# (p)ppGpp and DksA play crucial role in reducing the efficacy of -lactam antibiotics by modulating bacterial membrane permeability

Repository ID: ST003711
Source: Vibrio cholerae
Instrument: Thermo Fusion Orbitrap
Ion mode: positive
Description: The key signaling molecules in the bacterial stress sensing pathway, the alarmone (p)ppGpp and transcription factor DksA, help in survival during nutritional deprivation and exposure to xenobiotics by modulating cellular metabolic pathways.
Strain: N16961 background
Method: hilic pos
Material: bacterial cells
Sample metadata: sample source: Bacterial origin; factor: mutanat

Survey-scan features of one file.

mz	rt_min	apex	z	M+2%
416.557	2.22	1.5e4	-	-
872.576	2.22	1.4e4	-	-
601.069	2.22	1.2e4	1	-
871.577	2.22	1.2e4	-	-
524.560	2.22	1.1e4	-	-
390.055	2.22	1.1e4	-	-
654.073	2.22	1.1e4	-	-
73.034	2.22	1.1e4	-	-
91.967	2.22	1.1e4	-	-
452.045	2.22	1.0e4	-	-
825.064	2.22	1.0e4	-	-
249.070	2.22	9.9e3	-	-
815.079	2.22	8.5e3	-	-
617.525	2.22	8.3e3	-	-
105.090	2.22	8.1e3	-	-
411.983	2.22	7.4e3	-	-
456.519	2.22	7.4e3	-	-
346.039	2.22	6.3e3	-	-
992.542	2.22	5.9e3	-	-
503.051	2.24	6.0e4	-	-
365.551	2.24	5.2e4	-	-
472.555	2.24	5.2e4	-	-
557.053	2.24	3.5e4	-	-
474.552	2.24	2.4e4	1	-
552.559	2.24	2.3e4	-	-
548.066	2.24	1.9e4	-	-
102.128	2.24	1.7e4	-	-
555.555	2.24	1.5e4	1	-
310.550	2.24	1.5e4	-	-
368.546	2.24	1.3e4	-	-
526.557	2.24	1.3e4	-	-
483.020	2.24	1.2e4	-	-
284.047	2.24	9.7e3	-	-
880.544	2.24	8.8e3	-	-
429.018	2.24	8.3e3	-	-
348.515	2.24	7.9e3	-	-
431.016	2.24	6.3e3	-	-
720.019	2.27	2.0e4	-	-
156.984	2.27	1.5e4	-	-
148.043	2.27	1.3e4	-	-
722.016	2.27	1.2e4	-	-
127.050	2.27	9.5e3	-	-
358.980	2.30	7.5e4	-	-
316.223	2.30	2.3e4	-	-
346.234	2.30	1.7e4	-	-
259.093	2.30	1.6e4	-	-
173.092	2.30	1.2e4	-	-
694.422	2.30	8.9e3	-	-
132.102	2.30	7.6e3	-	-
650.396	2.30	7.4e3	-	-
334.303	2.30	6.4e3	-	-
400.212	2.30	5.8e3	-	-
685.204	2.30	5.6e3	-	-
99.081	2.30	5.6e3	-	-
775.855	2.33	7.8e4	-	-
777.852	2.33	7.5e4	-	-
773.858	2.33	6.9e4	-	-
758.920	2.33	6.6e4	-	-
779.850	2.33	5.0e4	-	-
750.932	2.33	4.9e4	-	-
360.202	2.33	4.6e4	-	-
212.078	2.33	3.7e4	-	-
794.787	2.33	3.5e4	-	-
760.917	2.33	3.4e4	-	-
398.131	2.33	2.7e4	-	-
235.119	2.33	2.6e4	-	-
258.109	2.33	2.5e4	-	-
82.053	2.33	1.6e4	-	-
143.082	2.33	1.6e4	-	-
111.055	2.33	1.3e4	-	-
251.205	2.33	8.6e3	-	-
116.071	2.33	8.5e3	-	-
72.081	2.33	8.5e3	-	-
115.075	2.33	6.3e3	-	-
151.097	2.33	5.9e3	-	-
152.057	2.36	7.1e4	-	-
252.109	2.36	6.6e4	-	-
796.784	2.36	5.4e4	-	-
798.782	2.36	5.0e4	-	-
318.300	2.36	4.1e4	-	-
330.337	2.36	3.4e4	-	-
230.248	2.36	3.3e4	-	-
817.714	2.36	3.0e4	-	-
819.711	2.36	3.0e4	-	-
119.061	2.36	2.8e4	-	-
838.643	2.36	2.4e4	-	-
800.779	2.36	2.4e4	-	-
815.717	2.36	2.4e4	-	-
216.159	2.36	1.8e4	-	-
124.022	2.36	1.8e4	-	-
150.077	2.36	1.7e4	-	-
342.239	2.36	1.6e4	-	-
258.279	2.36	1.4e4	-	-
859.573	2.36	1.4e4	-	-
845.595	2.36	1.0e4	-	-
297.217	2.36	9.7e3	-	-
193.108	2.36	9.5e3	-	-
679.512	2.36	9.5e3	-	-
96.045	2.36	9.3e3	-	-
326.038	2.36	8.9e3	-	-
492.249	2.36	8.6e3	-	-
298.097	2.36	8.3e3	-	-
98.919	2.36	7.3e3	-	-
387.260	2.36	5.4e3	-	-
302.207	2.39	8.1e4	1	-
114.894	2.39	4.0e4	-	-
125.036	2.39	3.9e4	-	-
320.717	2.39	3.3e4	-	-
410.623	2.39	3.0e4	-	-
412.621	2.39	2.6e4	-	-
318.720	2.39	2.4e4	-	-
199.951	2.39	2.3e4	-	-
484.556	2.39	2.3e4	-	-
394.649	2.39	2.2e4	-	-
396.647	2.39	2.2e4	-	-
486.553	2.39	2.2e4	-	-
408.626	2.39	1.9e4	-	-
161.995	2.39	1.8e4	-	-
340.163	2.39	1.7e4	-	-
195.113	2.39	1.6e4	-	-
340.686	2.39	1.5e4	-	-
414.618	2.39	1.4e4	-	-
261.037	2.39	1.3e4	-	-
398.644	2.39	1.2e4	-	-
170.854	2.39	8.8e3	-	-
618.445	2.39	8.7e3	-	-
336.691	2.42	6.0e4	-	-
260.761	2.42	5.7e4	-	-
262.758	2.42	5.6e4	-	-
437.998	2.42	4.6e4	-	-
218.175	2.42	4.3e4	-	-
334.693	2.42	3.6e4	-	-
338.688	2.42	3.4e4	-	-
186.828	2.42	3.0e4	-	-
246.784	2.42	2.6e4	-	-
244.787	2.42	2.5e4	-	-
264.755	2.42	2.4e4	-	-
322.714	2.42	2.1e4	-	-
475.954	2.42	2.0e4	-	-
188.825	2.42	1.7e4	-	-
96.922	2.42	1.7e4	-	-
422.024	2.42	1.5e4	-	-
116.891	2.42	1.5e4	-	-
392.652	2.42	1.4e4	-	-
384.163	2.42	1.4e4	-	-
544.512	2.42	1.3e4	-	-
488.551	2.42	1.3e4	-	-
587.861	2.42	1.3e4	-	-
472.576	2.42	1.3e4	-	-
138.055	2.42	1.2e4	-	-
248.781	2.42	1.1e4	-	-
452.608	2.42	1.1e4	-	-
466.585	2.42	1.0e4	-	-
280.097	2.42	9.8e3	-	-
477.952	2.42	8.3e3	-	-
571.887	2.42	7.5e3	-	-
295.165	2.42	6.1e3	-	-
285.290	2.45	2.8e4	-	-
468.582	2.45	2.7e4	-	-
248.222	2.45	1.8e4	-	-
416.921	2.45	1.3e4	-	-
320.243	2.45	9.1e3	-	-
325.102	2.45	7.7e3	-	-
183.113	2.45	6.9e3	-	-
456.603	2.45	6.8e3	-	-
266.753	2.45	6.2e3	-	-
432.895	2.48	3.0e4	-	-
439.995	2.48	2.2e4	-	-
580.760	2.48	1.4e4	-	-
414.924	2.48	1.2e4	-	-
454.605	2.48	1.1e4	-	-
297.240	2.48	1.1e4	-	-
384.772	2.48	1.1e4	-	-
546.662	2.48	8.2e3	-	-
508.825	2.48	8.0e3	-	-
436.254	2.48	7.6e3	-	-
100.076	2.48	6.7e3	-	-
454.877	2.48	6.2e3	-	-
140.002	2.51	5.6e4	-	-
396.799	2.51	2.8e4	-	-
382.823	2.51	2.5e4	-	-
470.579	2.51	2.4e4	-	-
500.104	2.51	2.0e4	-	-
160.031	2.51	2.0e4	-	-
592.794	2.51	1.8e4	-	-
640.869	2.51	1.6e4	-	-
274.081	2.51	1.5e4	-	-
506.828	2.51	1.2e4	-	-
146.027	2.51	1.2e4	-	-
384.820	2.51	1.2e4	-	-
434.313	2.51	1.2e4	-	-
530.688	2.51	1.1e4	-	-
649.967	2.51	9.6e3	-	-
566.784	2.51	9.0e3	-	-
199.108	2.51	8.4e3	-	-
366.849	2.51	7.5e3	-	-
169.134	2.51	7.4e3	-	-
445.120	2.51	6.8e3	-	-
358.099	2.51	6.1e3	-	-
300.202	2.51	6.1e3	-	-
98.060	2.51	6.0e3	-	-
264.253	2.51	5.6e3	-	-
596.789	2.51	5.6e3	-	-
295.066	2.54	7.6e4	1	-
170.092	2.54	7.0e4	1	-
444.929	2.54	2.8e4	-	-
380.825	2.54	2.5e4	-	-
137.473	2.54	2.5e4	-	-
136.621	2.54	2.4e4	-	-
216.232	2.54	2.1e4	-	-
642.866	2.54	2.0e4	-	-
222.977	2.54	1.9e4	-	-
324.864	2.54	1.7e4	-	-
644.864	2.54	1.3e4	-	-
594.791	2.54	1.1e4	-	-
312.037	2.54	1.1e4	-	-
511.931	2.54	9.2e3	-	-
702.975	2.54	8.9e3	-	-
181.010	2.54	8.4e3	-	-
174.388	2.54	7.8e3	-	-
689.168	2.54	7.7e3	-	-
396.919	2.54	7.4e3	-	-
154.072	2.54	7.0e3	-	-
452.322	2.54	6.8e3	-	-
513.928	2.54	6.8e3	-	-
589.858	2.54	6.5e3	-	-
177.997	2.54	5.6e3	-	-
716.799	2.54	5.5e3	-	-
576.820	2.54	5.3e3	-	-
175.999	2.57	7.7e4	-	-
196.984	2.57	6.6e4	-	-
458.905	2.57	4.8e4	-	-
442.932	2.57	3.4e4	-	-
676.965	2.57	2.6e4	-	-
215.139	2.57	2.4e4	-	-
322.867	2.57	2.2e4	-	-
119.035	2.57	2.1e4	-	-
137.031	2.57	2.1e4	-	-
327.107	2.57	1.7e4	-	-
110.035	2.57	1.6e4	-	-
137.067	2.57	1.6e4	-	-
137.029	2.57	1.3e4	-	-
271.075	2.57	1.1e4	-	-
305.015	2.57	9.7e3	-	-
414.215	2.57	9.7e3	-	-
174.973	2.57	8.7e3	-	-
360.961	2.57	8.6e3	-	-
675.971	2.57	8.5e3	-	-
831.930	2.57	8.1e3	-	-
610.765	2.57	7.9e3	-	-
633.993	2.57	7.8e3	-	-
247.227	2.57	7.6e3	-	-
624.895	2.57	7.6e3	-	-
448.254	2.57	6.6e3	-	-
790.732	2.57	6.5e3	-	-
839.289	2.57	6.4e3	-	-
160.025	2.57	5.3e3	-	-
340.991	2.59	5.5e4	1	-
348.092	2.59	3.3e4	1	-
460.903	2.59	3.0e4	-	-
398.797	2.59	2.5e4	-	-
137.030	2.59	2.2e4	-	-
137.107	2.59	1.8e4	-	-
601.035	2.59	1.6e4	-	-
290.233	2.59	1.6e4	-	-
678.962	2.59	1.1e4	-	-
505.038	2.59	1.1e4	-	-
342.105	2.59	9.5e3	-	-
226.048	2.59	8.5e3	-	-
484.130	2.59	8.4e3	-	-
249.127	2.59	7.7e3	-	-
538.060	2.59	7.6e3	-	-
452.880	2.59	7.5e3	-	-
276.253	2.59	7.3e3	-	-
556.275	2.59	7.2e3	-	-
250.130	2.59	6.9e3	-	-
682.068	2.59	6.8e3	-	-
81.045	2.59	5.9e3	-	-
357.240	2.59	5.6e3	-	-
272.186	2.62	5.5e4	-	-
430.898	2.62	4.5e4	-	-
137.065	2.62	3.7e4	-	-
166.951	2.62	2.0e4	-	-
137.027	2.62	1.7e4	-	-
394.921	2.62	1.7e4	-	-
400.794	2.62	1.5e4	-	-
191.048	2.62	1.5e4	-	-
177.006	2.62	1.3e4	-	-
631.995	2.62	1.1e4	-	-
647.969	2.62	1.1e4	-	-
188.092	2.62	1.1e4	-	-
183.107	2.62	1.1e4	-	-
660.991	2.62	1.1e4	-	-
175.030	2.62	1.0e4	-	-
365.062	2.62	9.7e3	-	-
582.758	2.62	9.3e3	-	-
626.892	2.62	9.1e3	-	-
462.900	2.62	8.7e3	-	-
566.937	2.62	8.5e3	-	-
333.022	2.62	8.3e3	-	-
203.223	2.62	8.3e3	-	-
603.032	2.62	8.1e3	-	-
499.338	2.62	8.1e3	-	-
446.926	2.62	7.9e3	-	-
516.983	2.62	7.6e3	-	-
359.984	2.62	7.6e3	-	-
568.934	2.62	6.5e3	-	-
704.973	2.62	6.3e3	-	-
250.105	2.62	6.0e3	-	-
439.002	2.62	5.8e3	-	-
326.862	2.62	5.3e3	-	-
181.028	2.65	4.3e4	-	-
331.125	2.65	4.0e4	-	-
227.103	2.65	3.9e4	-	-
307.018	2.65	3.2e4	-	-
551.250	2.65	3.2e4	-	-
460.269	2.65	3.0e4	-	-
292.046	2.65	1.1e4	-	-
329.005	2.65	1.0e4	-	-
434.893	2.65	9.7e3	-	-
136.949	2.65	8.8e3	-	-
608.768	2.65	8.6e3	-	-
691.510	2.65	7.9e3	-	-
280.163	2.65	5.7e3	-	-
200.023	2.65	5.5e3	-	-
427.088	2.68	4.1e4	-	-
320.989	2.68	2.2e4	-	-
342.989	2.68	2.1e4	-	-
658.993	2.68	1.4e4	-	-
514.986	2.68	1.3e4	-	-
269.062	2.68	1.2e4	-	-
175.133	2.68	1.2e4	-	-
532.685	2.68	1.1e4	-	-
564.787	2.68	9.5e3	-	-
378.947	2.68	8.7e3	-	-
616.152	2.68	8.0e3	-	-
411.114	2.68	8.0e3	-	-
366.979	2.68	7.6e3	-	-
284.099	2.68	7.1e3	-	-
322.259	2.68	6.8e3	-	-
402.938	2.68	6.7e3	-	-
314.217	2.68	6.1e3	-	-
153.127	2.68	5.5e3	-	-
292.052	2.71	6.6e4	-	-
244.264	2.71	4.5e4	-	-
674.967	2.71	3.7e4	-	-
403.255	2.71	3.5e4	1	-
253.093	2.71	3.1e4	-	-
312.326	2.71	2.5e4	-	-
290.284	2.71	2.4e4	-	-
165.051	2.71	2.2e4	-	-
232.118	2.71	2.1e4	-	-
370.174	2.71	1.7e4	-	-
364.982	2.71	1.6e4	-	-
114.066	2.71	1.4e4	-	-
158.012	2.71	1.3e4	-	-
270.074	2.71	1.3e4	-	-
505.183	2.71	1.1e4	-	-
504.830	2.71	1.0e4	-	-
139.046	2.71	9.7e3	-	-
480.281	2.71	7.5e3	-	-
364.852	2.71	6.3e3	-	-
537.166	2.71	6.2e3	-	-
294.051	2.71	5.6e3	-	-
264.253	2.71	5.6e3	-	-
451.173	2.71	5.6e3	-	-
293.175	2.71	5.5e3	-	-
404.143	2.74	6.8e4	1	-
311.146	2.74	4.4e4	1	-
258.170	2.74	1.5e4	-	-
402.022	2.74	1.4e4	-	-
309.227	2.74	1.1e4	-	-
164.057	2.74	1.1e4	-	-
758.222	2.74	8.0e3	-	-
134.063	2.74	5.7e3	-	-
450.102	2.77	3.7e4	-	-
266.088	2.77	2.4e4	-	-
434.128	2.77	1.9e4	-	-
284.331	2.77	1.6e4	-	-
204.028	2.77	1.4e4	-	-
199.144	2.77	1.1e4	-	-
490.854	2.77	7.1e3	-	-
495.601	2.77	6.2e3	-	-
379.198	2.77	6.0e3	-	-
310.222	2.77	5.2e3	-	-
293.047	2.80	4.7e4	-	-
88.076	2.80	4.2e4	-	-
441.332	2.80	3.9e4	1	-
269.101	2.80	3.7e4	-	-
326.148	2.80	3.2e4	-	-
412.146	2.80	2.3e4	-	-
267.134	2.80	1.9e4	-	-
293.191	2.80	1.1e4	-	-
284.295	2.80	8.1e3	-	-
170.854	2.80	7.8e3	-	-
525.281	2.80	5.9e3	-	-
235.190	2.80	5.4e3	-	-
189.073	2.83	7.3e4	-	-
205.047	2.83	7.1e4	-	-
543.205	2.83	4.0e4	-	-
